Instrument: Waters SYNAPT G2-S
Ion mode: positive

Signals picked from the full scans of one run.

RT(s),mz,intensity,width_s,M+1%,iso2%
741,236.168,4.0e2,8,-,-
741,250.175,3.8e2,12,-,-
741,421.241,3.7e2,35,-,-
741,309.185,3.2e2,31,-,-
741,179.174,2.4e2,21,-,-
741,508.399,2.2e2,15,-,-
744,78.992,5.0e2,21,-,-
744,663.452,4.4e2,14,-,-
744,164.112,4.2e2,15,-,-
744,135.060,3.9e2,24,-,-
744,107.053,3.2e2,23,-,-
744,350.255,2.9e2,12,-,-
744,551.450,2.8e2,32,-,-
744,451.180,2.7e2,19,-,-
744,208.115,2.7e2,12,-,-
746,237.182,3.9e2,15,-,-
746,551.521,3.2e2,17,-,-
748,427.286,4.8e2,15,-,-
748,199.145,3.0e2,35,-,-
748,81.038,2.4e2,22,-,-
748,331.208,2.3e2,14,-,-
750,439.350,4.8e2,16,-,-
751,399.278,4.4e2,13,-,-
751,173.128,4.4e2,15,-,-
751,271.095,3.4e2,39,-,-
751,97.094,2.9e2,13,-,-
751,371.188,2.8e2,17,-,-
751,137.126,1.8e2,14,-,-
753,269.247,5.0e2,18,-,-
753,109.094,4.6e2,30,-,-
753,457.279,4.3e2,18,-,-
753,135.110,2.6e2,12,-,-
753,178.128,2.4e2,14,-,-
753,343.222,1.9e2,27,-,-
755,722.535,3.9e2,12,-,-
755,435.206,2.9e2,21,-,-
755,135.074,2.8e2,14,-,-
758,931.794,4.5e2,23,-,-
758,327.199,3.7e2,14,-,-
758,209.148,2.7e2,29,-,-
760,319.228,4.4e2,9,-,-
760,996.652,4.1e2,9,-,-
760,271.151,3.4e2,21,-,-
760,193.155,3.3e2,16,-,-
760,249.179,2.7e2,16,-,-
761,169.138,3.6e2,26,-,-
761,610.200,3.2e2,23,-,-
761,720.552,3.1e2,14,-,-
761,113.053,3.0e2,13,-,-
761,357.175,2.9e2,21,-,-
761,790.628,2.8e2,23,-,-
761,121.058,2.8e2,18,-,-
761,370.358,2.6e2,12,-,-
762,281.248,3.0e2,20,-,-
764,823.340,4.4e2,38,-,-
764,363.253,4.0e2,15,-,-
764,250.858,2.6e2,15,-,-
765,397.275,3.4e2,15,-,-
765,383.259,2.8e2,22,-,-
765,197.990,2.5e2,15,-,-
767,929.734,4.5e2,22,-,-
767,146.065,3.9e2,26,-,-
767,393.302,3.6e2,33,-,-
767,255.231,3.2e2,23,-,-
767,659.497,2.9e2,35,-,-
771,167.981,5.1e2,43,-,-
771,143.975,4.7e2,39,-,-
771,760.605,4.4e2,15,-,-
771,174.143,3.4e2,51,-,-
771,135.085,3.2e2,55,-,-
771,206.097,3.1e2,12,-,-
771,127.973,2.9e2,23,-,-
773,367.266,3.6e2,22,-,-
773,69.986,2.6e2,10,-,-
775,159.061,5.0e2,15,-,-
775,928.725,4.8e2,16,-,-
775,321.239,4.4e2,31,-,-
775,248.859,4.1e2,32,-,-
775,467.238,4.1e2,31,-,-
775,108.049,4.0e2,119,-,-
775,689.555,4.0e2,20,-,-
775,732.567,3.8e2,36,-,-
775,136.068,3.6e2,15,-,-
775,746.555,3.5e2,26,-,-
775,931.804,3.3e2,15,-,-
775,275.237,3.1e2,9,-,-
775,139.080,3.0e2,31,-,-
775,337.107,3.0e2,22,-,-
777,100.503,4.4e2,57,-,-
777,263.235,4.4e2,25,-,-
777,607.487,4.2e2,23,-,-
777,145.948,4.2e2,59,-,-
777,166.093,2.7e2,18,-,-
779,78.992,4.9e2,69,-,-
779,199.176,4.1e2,24,-,-
779,245.223,3.4e2,31,-,-
779,425.332,2.9e2,15,-,-
779,164.097,2.8e2,21,-,-
781,435.205,5.0e2,27,-,-
781,208.115,4.7e2,31,-,-
